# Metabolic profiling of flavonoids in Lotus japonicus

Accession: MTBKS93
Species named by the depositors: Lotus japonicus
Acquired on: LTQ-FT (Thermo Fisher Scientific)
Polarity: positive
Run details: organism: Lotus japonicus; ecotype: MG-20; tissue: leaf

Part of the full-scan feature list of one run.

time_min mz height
0.34 295.2683 2.9e5
0.34 252.2179 2.9e5
0.37 266.2336 1.9e5
0.42 295.2684 2.7e5
0.43 271.1890 1.9e5
0.48 252.2179 2.9e5
0.50 294.2647 1.9e6
0.59 295.2684 2.8e5
0.69 266.2336 2.0e5
0.75 271.1890 1.9e5
0.88 295.2684 2.5e5
0.91 266.2336 2.1e5
0.94 271.1890 1.8e5
0.98 294.2647 1.7e6
0.98 252.2179 3.0e5
1.09 252.2179 2.8e5
1.11 295.2684 2.4e5
1.19 266.2336 1.9e5
1.25 295.2684 2.4e5
1.38 266.2336 1.9e5
1.47 252.2179 2.6e5
1.61 294.2647 1.5e6
1.66 295.2684 2.1e5
1.67 252.2179 2.5e5
1.69 266.2336 1.9e5
1.87 266.2336 1.6e5
1.98 252.2179 2.3e5
2.09 266.2336 1.6e5
2.20 252.2179 2.1e5
2.35 252.2178 2.0e5
2.36 271.1890 1.2e5
2.43 252.2179 2.0e5
2.61 266.2336 1.3e5
2.63 294.2647 1.0e6
2.63 252.2179 1.9e5
2.97 252.2178 1.9e5
3.21 294.2647 8.9e5
3.34 271.1890 1.1e5
3.36 294.2647 9.0e5
3.62 252.2179 1.8e5
3.65 295.2684 1.4e5
3.69 266.2336 1.3e5
3.78 295.2684 1.2e5
3.81 266.2336 1.3e5
3.86 252.2179 1.7e5
3.89 271.1890 1.2e5
3.91 266.2336 1.3e5
4.04 266.2336 1.2e5
4.24 295.2684 1.2e5
4.56 266.2336 1.1e5
4.74 296.9717 1.1e5
4.85 255.9451 1.5e5
4.86 296.9718 2.7e5
4.91 255.9451 1.9e5
4.93 296.9718 3.0e5
4.99 296.9718 3.7e5
4.99 398.4283 1.2e5
5.02 255.9451 2.3e5
5.02 426.9305 1.7e5
5.02 361.9512 1.1e5
5.02 463.4076 1.1e5
5.03 280.9942 3.8e5
5.18 296.9718 2.0e5
5.21 478.9886 1.5e5
5.23 255.9451 2.0e5
5.23 480.9859 1.9e5
5.23 364.9294 1.1e5
5.24 296.9718 3.4e5
5.24 294.2651 3.0e5
5.29 255.9451 3.0e5
5.32 280.9942 4.6e5
5.32 296.9718 4.6e5
5.33 406.4171 1.1e5
5.35 398.4283 1.3e5
5.37 361.9512 1.6e5
5.38 280.9942 4.9e5
5.38 296.9719 4.7e5
5.38 426.9306 2.2e5
5.39 333.1598 1.8e5
5.53 265.0167 1.4e5
5.53 271.1890 1.2e5
5.61 287.1631 1.0e6
5.69 273.1376 2.0e5
5.70 280.8198 1.5e5
5.70 364.7818 1.5e5
5.70 532.7063 1.3e5
5.70 448.7438 1.3e5
5.70 616.6686 1.2e5
5.73 290.8486 7.8e5
5.73 374.8106 4.9e5
5.73 542.7350 3.9e5
5.73 458.7728 3.9e5
5.73 626.6977 2.4e5
5.73 710.6605 1.6e5
5.76 460.8595 2.0e5
5.76 544.8219 1.9e5
5.76 628.7846 1.9e5
5.78 292.9353 3.0e5
5.78 376.8974 2.8e5
5.78 546.9086 1.4e5
5.78 630.8715 1.1e5
5.79 462.9463 1.5e5
5.81 287.1631 1.0e6
5.81 341.0277 5.6e5
5.81 273.1376 5.1e5
5.81 378.9840 3.9e5
5.81 548.9951 2.4e5
5.81 511.0386 2.2e5
5.84 294.2652 1.1e5
5.85 265.1153 3.4e5
5.90 399.1463 4.1e5
5.93 258.1112 1.2e5
5.98 294.2650 5.4e5
5.98 252.2179 1.3e5
6.00 338.2552 2.8e5
6.00 376.0398 2.5e5
6.19 324.1162 2.5e5
6.28 352.2610 1.3e5
6.28 493.1195 1.2e5
6.36 353.1179 1.4e5
6.46 252.2179 1.1e5
6.49 364.1728 5.7e5
6.51 294.2649 4.5e5
6.54 293.0645 1.3e5
6.57 370.1724 1.2e5
6.59 364.2709 2.9e5
6.63 458.1891 2.4e5
6.67 294.2649 5.6e5
6.67 360.1515 5.2e5
6.67 381.0810 3.0e5
6.67 707.2258 2.1e5
6.67 702.2705 2.0e5
6.67 723.2002 1.3e5
6.68 365.1071 1.9e5
6.68 252.2180 1.4e5
6.74 252.2179 1.3e5
6.81 263.1247 5.7e5
6.81 266.2336 1.1e5
6.96 335.0652 1.2e5
7.03 294.2649 5.7e5
7.03 266.2336 1.1e5
7.04 307.1513 1.1e5
7.14 744.0868 1.1e5
7.17 255.0985 3.7e5
7.17 256.0826 2.7e5
7.17 340.1251 1.2e5
7.18 262.1294 1.7e6
7.18 664.1197 4.1e5
7.21 276.1088 1.3e5
7.24 338.1030 1.2e5
7.26 276.1088 2.7e5
7.29 294.2649 4.6e5
7.31 271.1890 1.2e5
7.31 266.2336 1.1e5
7.43 366.2864 4.3e5
7.43 324.2394 1.3e5
7.47 294.2649 4.1e5
7.56 252.2179 1.1e5
7.74 252.2179 1.4e5
7.75 294.2649 6.2e5
7.91 252.2179 1.3e5
8.93 266.2336 1.2e5
9.35 271.1890 1.2e5
9.37 294.2648 4.4e5
9.53 266.2336 1.2e5
9.67 271.1890 1.3e5
9.95 266.2336 1.2e5
10.01 271.1890 1.3e5
10.13 262.1294 1.8e5
10.21 271.1889 1.2e5
10.32 266.2336 1.3e5
10.40 266.2336 1.3e5
10.61 294.2648 4.3e5
10.63 266.2336 1.3e5
10.87 402.0896 1.4e5
10.95 385.0630 1.2e5
11.01 500.0506 3.4e5
11.01 404.0366 2.2e5
11.01 596.0651 2.1e5
11.18 294.2650 3.7e5
11.25 266.2337 1.1e5
11.27 294.2649 4.1e5
11.33 266.2337 1.1e5
11.49 407.0448 4.3e5
11.54 500.0506 2.1e5
11.54 402.0896 1.2e5
11.57 596.0651 1.2e5
11.66 294.2650 3.2e5
11.82 294.2649 3.6e5
11.88 271.1890 1.4e5
11.96 266.2336 1.3e5
12.09 294.2649 3.5e5
12.12 271.1889 1.5e5
12.24 266.2336 1.3e5
12.37 271.1890 1.4e5
12.49 643.2093 1.1e5
12.54 271.1890 1.3e5
12.59 317.0967 3.2e5
12.70 271.1890 1.3e5
12.70 266.2336 1.2e5
